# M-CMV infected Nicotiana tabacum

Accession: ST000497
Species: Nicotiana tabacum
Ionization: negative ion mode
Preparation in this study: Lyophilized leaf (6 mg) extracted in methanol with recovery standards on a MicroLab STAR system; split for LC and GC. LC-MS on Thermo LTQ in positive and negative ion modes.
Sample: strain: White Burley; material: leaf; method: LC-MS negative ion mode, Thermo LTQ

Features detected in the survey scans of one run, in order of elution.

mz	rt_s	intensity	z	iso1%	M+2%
443.9	45	1.2e3	-	-	-
296.0	45	1.1e3	-	-	-
177.0	45	5.2e3	-	-	-
150.1	45	3.7e3	-	-	-
159.0	45	3.7e3	-	-	-
552.7	45	3.2e3	-	-	-
492.8	45	3.0e3	-	-	-
189.0	45	2.9e3	-	-	-
313.0	45	2.4e3	-	-	-
644.9	45	1.2e3	-	-	-
714.0	45	1.1e3	-	-	-
562.0	45	9.7e2	-	-	-
784.3	45	8.4e2	-	-	-
578.4	45	8.0e2	-	-	-
597.1	45	7.2e2	-	-	-
275.0	46	4.3e3	-	-	-
334.8	46	3.6e3	1	32	-
391.0	46	3.4e3	-	-	-
374.9	46	2.8e3	-	-	-
332.9	46	1.8e3	-	-	-
537.2	46	1.6e3	-	-	-
400.4	46	1.2e3	-	-	-
594.9	46	9.0e2	-	-	-
291.0	46	4.1e3	-	-	-
240.0	46	1.8e3	-	-	-
303.0	46	1.7e3	-	-	-
518.3	46	9.4e2	-	-	-
158.1	47	5.3e3	-	-	-
292.9	47	2.4e3	-	-	-
316.0	47	1.9e3	-	-	-
390.3	47	1.9e3	-	-	-
383.9	47	1.1e3	-	-	-
479.2	47	1.1e3	-	-	-
307.4	47	1.3e3	-	-	-
340.1	47	1.2e3	-	-	-
372.2	47	1.0e3	-	-	-
396.1	47	9.0e2	-	-	-
400.0	47	7.3e2	-	-	-
314.1	47	6.7e2	-	-	-
296.7	47	2.2e3	-	-	-
251.9	47	1.3e3	-	-	-
410.8	47	6.2e2	-	-	-
86.3	48	2.5e3	-	-	-
204.1	48	1.9e3	-	-	-
440.5	49	1.7e3	-	-	-
422.2	49	1.3e3	-	-	-
395.3	49	6.2e2	-	-	-
423.0	49	4.3e3	-	-	-
440.9	49	2.5e3	-	-	-
404.1	49	2.1e3	-	-	-
190.3	49	2.1e3	-	-	-
386.9	49	1.5e3	-	-	-
478.7	49	1.1e3	-	-	-
418.7	50	1.0e3	-	-	-
233.9	50	1.6e3	-	-	-
292.4	50	1.1e3	-	-	-
333.9	51	8.1e2	-	-	-
290.0	52	6.2e2	-	-	-
310.8	52	3.7e3	-	-	-
304.2	52	8.9e2	-	-	-
296.5	53	1.0e3	-	-	-
317.8	53	6.6e2	-	-	-
260.0	53	1.8e3	-	-	-
309.1	53	1.6e3	-	-	-
304.0	54	3.3e3	-	-	-
237.8	54	1.1e3	-	-	-
265.0	54	1.7e3	-	-	-
278.0	55	9.6e2	-	-	-
264.5	55	7.3e2	-	-	-
118.2	55	2.4e3	-	-	-
236.1	57	1.3e3	-	-	-
536.3	59	9.5e2	1	39	-
277.1	59	7.9e2	-	-	-
309.0	59	7.0e2	-	-	-
311.8	59	6.5e2	-	-	-
263.0	60	1.0e3	-	-	-
323.1	60	6.7e2	-	-	-
327.3	61	1.7e3	1	31	-
395.1	61	2.1e3	1	24	21
243.0	62	1.2e3	-	-	-
305.0	62	2.4e3	1	22	-
238.7	62	6.9e2	-	-	-
270.2	63	1.2e3	-	-	-
311.0	63	1.2e3	-	-	-
172.1	63	4.6e3	-	-	-
268.1	64	2.8e3	-	-	-
326.2	64	9.5e2	-	-	-
250.4	64	7.9e2	-	-	-
359.1	64	4.0e3	1	11	22
196.9	64	3.1e3	-	-	-
402.3	64	2.9e3	-	-	-
212.2	64	2.9e3	-	-	-
493.2	64	2.8e3	1	15	-
477.3	64	2.6e3	1	32	-
403.1	64	2.1e3	1	38	-
417.2	64	2.0e3	1	28	24
249.1	64	1.7e3	-	-	-
551.2	64	1.5e3	1	32	-
312.0	64	1.5e3	-	-	-
401.1	64	1.4e3	-	-	-
